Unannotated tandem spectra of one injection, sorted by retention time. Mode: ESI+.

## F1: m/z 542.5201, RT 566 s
# Ion m/z	rel_int
524.5012	10000
542.5149	7583
540.3107	3381
250.9985	2922
481.2753	2754
252.2725	2125
525.5035	1787
262.2514	1740
540.5284	1740
540.4431	1619
540.4736	1473
130.0835	1401
506.4923	1377
270.2750	1328
507.5011	1160
495.3243	1111
539.4474	1063
272.2543	991
115.1185	966
335.0907	966
224.1824	942
480.4751	942

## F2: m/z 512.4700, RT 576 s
# Ion m/z	rel_int
475.4491	10000
476.4521	4709
179.1797	1215
109.1011	1028
111.1183	972
458.4519	841
185.1531	804
237.2205	785
377.3307	673
151.1487	654
153.1611	617
477.4456	598
205.1952	580
191.1768	561
411.2812	561
153.1097	542
254.2196	523
355.3269	523
379.3476	523
141.1618	505
193.2002	505
477.3371	505

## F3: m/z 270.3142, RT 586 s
# Ion m/z	rel_int
270.3168	10000
229.1983	1086
88.0747	919
97.1012	696
252.2053	696
100.0760	668
143.0673	585
254.2334	585
240.2050	501

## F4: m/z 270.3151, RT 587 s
# Ion m/z	rel_int
270.3119	10000
254.1301	1271
142.0991	577
227.2573	370

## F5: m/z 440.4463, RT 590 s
# Ion m/z	rel_int
440.4448	10000
98.9809	1608
438.4933	1250
438.4077	1190
424.4363	1071
85.1001	1042
433.1924	863
437.3862	833
203.1212	804
333.3616	804
357.3614	804
109.0991	714
287.2248	685
437.2503	565
95.0883	476
423.4328	476

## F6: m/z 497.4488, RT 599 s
# Ion m/z	rel_int
497.4511	10000
386.3765	6763
469.4484	2744
98.9826	2681
470.4523	2059
104.9913	1797
457.3430	1666
387.3836	1635
455.4438	1602
388.3799	1536
494.4683	1536
495.4315	1340
435.3469	1242
283.1784	1209
111.1191	1111
313.2858	1078
476.2994	1046
133.1079	980
261.2224	980
453.3338	915
455.4032	883
160.1242	850

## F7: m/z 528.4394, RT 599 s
# Ion m/z	rel_int
528.4434	10000
114.0552	2568
482.4390	901
525.2850	765
95.0892	724
509.3526	629
272.3061	615
483.4493	519
481.3685	478
482.3999	437
526.2941	437
264.2662	424
327.2068	424
526.4499	410
289.0791	382
430.3990	382
284.0715	369
525.3723	355
183.0882	328
291.2305	328
513.4550	328
242.2440	314

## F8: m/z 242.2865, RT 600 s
# Ion m/z	rel_int
85.1054	10000
209.1962	2675

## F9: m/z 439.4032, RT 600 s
# Ion m/z	rel_int
439.4031	10000
98.9807	2830
437.2357	2400
437.3968	1200
361.1938	914
129.0495	886
137.1112	886
285.2199	800
227.2003	743
437.1820	685
100.0054	657
380.2916	657
119.0594	629
392.3797	629
299.2431	543
346.2510	543
203.1292	514
271.2124	486
379.1961	457
436.4509	457

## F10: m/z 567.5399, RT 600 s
# Ion m/z	rel_int
264.2685	10000
265.2720	2922
547.5297	2788
546.5258	2661
282.2783	1604
252.2669	909
283.2611	909
548.5323	793
528.5125	769
267.2711	436
547.4630	428
253.2733	391

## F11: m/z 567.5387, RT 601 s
# Ion m/z	rel_int
264.2678	10000
546.5238	6797
547.5273	4651
265.2714	2998
282.2773	2925
548.5413	2507
252.2682	2268
283.2644	1686
285.2802	1061
247.2456	968
97.1014	895
549.5307	884
310.3087	750
508.5073	645
456.4510	562
311.3183	551
565.5209	551
266.2811	531
284.2685	500
135.1153	458
531.5043	458
292.2956	447

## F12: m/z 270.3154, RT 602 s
# Ion m/z	rel_int
270.3167	10000
206.1924	599

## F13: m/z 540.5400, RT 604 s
# Ion m/z	rel_int
522.5248	10000
540.5344	8628
284.2936	8052
523.5276	5171
266.2821	2385
270.2779	2346
264.2663	2128
256.2615	1730
257.2681	1730
537.2623	1591
130.0881	1332
504.5064	1272
537.5415	1232
538.5240	1074
520.5063	954
524.5509	875
81.0665	815
252.2634	815
254.2796	795
490.2088	775
302.3018	716
159.0920	676

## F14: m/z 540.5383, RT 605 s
# Ion m/z	rel_int
522.5238	10000
540.5336	8828
284.2930	4888
523.5270	3572
270.2831	3491
266.2864	3101
267.2890	2135
256.2617	2032
283.2757	2012
524.5325	1951
264.2651	1499
130.0852	1027
504.5025	965
538.4559	965
484.4137	945
252.2686	924
282.2995	924
81.0703	883
303.3076	862
521.5192	862
229.1984	822
253.2684	822

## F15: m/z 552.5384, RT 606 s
# Ion m/z	rel_int
534.5230	10000
264.2692	8091
279.2810	4338
535.5219	3293
278.2864	2615
550.6372	2246
252.2720	1877
87.0426	1631
550.4189	1538
250.2568	1354
516.5197	1200
550.4937	1200
119.0867	1169
177.1060	1169
292.3046	1169
124.0680	954
155.1395	923
517.5135	862
549.3770	862
539.1006	831
89.0565	800
111.1170	800

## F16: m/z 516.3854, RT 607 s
# Ion m/z	rel_int
516.3807	10000
469.3163	1935
513.3910	1774
121.1013	1532
172.0569	1451
130.0346	1330
117.0515	1290
278.2839	1290
89.0588	1210
389.2661	1129
135.1205	1089
203.1407	1049
514.4403	1049
120.0443	1008
370.3542	1008
284.2752	968
411.2467	968
225.2505	927
250.2168	927
470.4337	927
134.0576	847
161.1322	847

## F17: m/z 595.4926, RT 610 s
# Ion m/z	rel_int
595.4900	10000
87.0440	1405
339.2769	1083
593.3322	853
534.5410	829
187.1449	645
287.2043	645
592.9016	645
163.0747	599
297.7870	599
593.4123	599
310.3015	576
384.2718	576
157.1235	553
254.2785	553
265.2676	553
266.2820	553
593.5574	553
412.2996	507
453.3326	507
587.9876	507
308.2991	484

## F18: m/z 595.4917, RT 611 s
# Ion m/z	rel_int
595.4948	10000
299.0750	1146
593.3244	1003
592.5450	974
308.3022	945
562.6165	917
265.1679	888
240.2446	717
255.2099	717
229.2050	688
341.2922	688
523.4979	688
588.1620	688
284.2973	659
336.2636	630
575.5509	630
264.2413	602
264.2660	602
292.3008	602
345.3230	602
184.0714	573
375.1960	573

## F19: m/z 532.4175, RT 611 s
# Ion m/z	rel_int
532.4147	10000
369.3551	1707
147.1148	1522
529.4376	1497
529.3297	1181
193.1917	1050
121.1060	997
282.7416	945
114.0520	919
141.1613	892
219.2095	892
268.1246	892
504.4110	892
93.0706	840
165.1317	840
116.9978	814
187.1467	814
101.0692	787
203.1856	787
388.3878	787
135.1199	761
264.2723	709

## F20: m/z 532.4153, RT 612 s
# Ion m/z	rel_int
532.4169	10000
201.1662	1171
529.4516	948
189.1638	823
207.2092	823
369.3502	795
149.1322	739
161.1287	711
175.1529	670
162.1347	656
136.0741	627
266.2794	586
123.1165	572
217.1930	544
387.3505	502
214.1186	488
173.1329	446
177.1632	446
529.3771	446
211.1999	432
163.0807	418
229.1892	418

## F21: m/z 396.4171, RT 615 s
# Ion m/z	rel_int
396.4201	10000
134.1133	1616
83.0876	1515
148.1187	1246
256.2596	1246
137.1310	1179
121.0992	909
97.1002	875
105.0674	875
179.1737	808
203.1806	808
378.3582	808
175.1464	775
189.1678	741
268.2982	741
309.7685	673
123.1165	640
285.2589	606
357.2836	606

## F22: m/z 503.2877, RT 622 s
# Ion m/z	rel_int
503.2828	10000
457.2828	2139
501.3444	1804
500.3856	1289
500.3584	1057
341.1966	696
415.4343	645
500.4265	645
500.4518	645
189.1364	567
487.4801	567
501.4533	541
101.0577	490

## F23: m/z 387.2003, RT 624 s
# Ion m/z	rel_int
387.1962	10000
385.2527	2483
292.2317	1040
384.2795	872
341.1637	839
345.3313	839
341.1920	806
349.7455	806
371.2427	772
178.1086	671
289.2626	570
339.3378	570
373.2245	570

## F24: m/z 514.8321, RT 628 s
# Ion m/z	rel_int
130.0880	10000
435.3221	4744
511.4642	4744
84.0796	4487
469.3190	4487
270.3217	4358
512.3704	3975
101.1056	3845
171.0914	3333
200.1708	3206
215.2065	2949
382.0346	2820
399.0523	2820
467.4324	2820
327.1968	2693
259.2359	2563
264.2650	2435
267.1115	2179
411.2700	2179
511.4138	2179
511.3812	2051
512.4514	2051

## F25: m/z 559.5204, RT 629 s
# Ion m/z	rel_int
559.5162	10000
87.0436	292
556.3521	249
557.4346	244
245.2269	233
173.1319	200
274.1992	200
556.5540	184
557.2683	184
285.1183	162
107.0760	157
203.1257	157
555.5328	157
192.9605	152
495.2514	152
556.9261	152
556.9519	146
124.0934	141
367.7610	141
257.2216	135
266.2488	119
557.3949	119

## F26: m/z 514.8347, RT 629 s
# Ion m/z	rel_int
130.0830	10000
214.0178	7021
381.0449	5957
113.0785	5747
101.0220	5532
163.0618	5317
200.0524	5317
264.2606	5107
363.7976	5107
173.9670	4680
265.2756	4468
252.2770	4255
255.0033	4255
283.2556	4255
497.3825	4255
156.1782	4043
176.9673	4043
277.2953	4043
414.4160	3831

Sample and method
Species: Homo sapiens
Mass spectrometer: maXis
Study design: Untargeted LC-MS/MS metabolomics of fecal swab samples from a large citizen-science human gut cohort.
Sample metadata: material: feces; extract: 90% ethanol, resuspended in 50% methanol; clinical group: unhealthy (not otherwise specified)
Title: AmericanGut3K dataset
Accession: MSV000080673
